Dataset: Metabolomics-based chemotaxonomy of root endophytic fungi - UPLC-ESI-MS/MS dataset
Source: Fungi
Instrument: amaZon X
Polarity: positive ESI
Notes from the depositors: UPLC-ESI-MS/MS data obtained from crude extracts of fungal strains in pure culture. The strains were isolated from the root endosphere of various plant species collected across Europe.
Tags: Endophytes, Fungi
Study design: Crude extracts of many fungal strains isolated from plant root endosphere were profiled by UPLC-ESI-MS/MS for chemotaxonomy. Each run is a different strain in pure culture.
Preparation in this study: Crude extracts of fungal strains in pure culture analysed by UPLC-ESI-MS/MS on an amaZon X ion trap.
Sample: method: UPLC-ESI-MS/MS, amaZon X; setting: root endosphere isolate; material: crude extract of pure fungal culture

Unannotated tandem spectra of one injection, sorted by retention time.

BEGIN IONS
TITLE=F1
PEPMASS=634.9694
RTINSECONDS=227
238.918 297
280.928 474
313.121 533
329.035 999
383.991 303
428.990 346
494.839 302
504.947 439
551.710 304
588.197 340
599.898 281
603.179 709
604.088 389
615.001 357
617.070 596
618.037 568
618.232 486
619.054 312
END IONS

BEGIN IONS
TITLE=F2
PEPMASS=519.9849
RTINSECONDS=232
274.834 65
399.242 71
402.025 79
413.023 71
430.899 78
435.014 91
454.803 85
458.191 85
462.053 85
465.214 92
482.880 131
484.921 83
488.062 266
500.522 81
500.936 168
501.149 169
502.062 191
503.030 999
END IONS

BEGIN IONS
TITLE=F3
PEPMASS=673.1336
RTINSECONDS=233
252.950 364
267.834 279
329.929 256
368.797 259
443.937 227
499.003 280
516.918 267
611.075 226
623.031 501
624.020 232
635.243 356
638.966 375
640.936 356
653.202 573
654.043 654
655.114 999
655.348 336
656.030 334
END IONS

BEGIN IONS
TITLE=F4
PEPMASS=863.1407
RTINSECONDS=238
440.935 179
441.965 120
442.927 999
843.223 43
845.110 44
846.098 37
END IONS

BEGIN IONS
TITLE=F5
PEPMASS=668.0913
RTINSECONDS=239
324.928 176
413.801 303
416.916 180
423.940 217
442.960 420
456.888 235
472.013 220
483.710 206
618.210 213
619.005 164
619.999 220
621.013 248
624.116 215
637.206 265
641.040 208
648.108 999
649.138 500
650.197 286
END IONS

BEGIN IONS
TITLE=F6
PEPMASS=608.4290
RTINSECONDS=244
174.897 66
320.959 59
353.897 58
430.116 86
446.022 60
462.937 106
478.023 72
484.815 79
529.260 79
547.216 167
559.117 91
575.157 63
587.984 108
589.066 67
590.041 76
591.212 999
592.261 282
599.227 87
END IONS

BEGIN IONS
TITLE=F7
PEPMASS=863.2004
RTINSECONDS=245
504.053 558
565.022 548
650.095 654
657.685 616
711.210 610
714.026 643
718.189 576
733.148 583
756.143 791
784.492 670
800.241 541
815.010 617
818.157 772
825.271 689
843.134 999
843.426 666
844.163 782
845.021 761
END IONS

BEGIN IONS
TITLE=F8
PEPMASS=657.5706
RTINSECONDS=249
485.981 142
487.002 111
504.007 86
505.034 37
621.124 134
622.223 77
639.155 999
640.128 369
END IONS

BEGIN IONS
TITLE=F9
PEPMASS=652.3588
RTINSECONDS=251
311.950 242
339.932 120
341.925 237
369.148 122
396.846 380
442.945 480
470.210 119
501.084 201
527.992 139
560.047 189
590.151 145
591.278 121
604.799 277
616.181 122
632.084 681
633.150 267
634.079 571
635.329 999
END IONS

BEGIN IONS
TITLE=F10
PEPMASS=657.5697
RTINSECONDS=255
485.964 57
503.992 59
621.116 135
622.139 95
639.153 999
640.101 381
END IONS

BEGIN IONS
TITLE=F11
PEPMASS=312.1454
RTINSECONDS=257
145.056 999
148.114 74
161.830 391
162.928 371
175.991 519
176.923 203
187.947 186
191.897 204
193.959 164
218.052 140
224.959 310
251.897 169
269.866 86
END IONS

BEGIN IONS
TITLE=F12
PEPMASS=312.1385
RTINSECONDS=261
144.930 192
161.959 327
174.959 377
176.932 999
187.959 370
248.990 386
251.896 320
254.895 257
278.833 147
279.834 311
END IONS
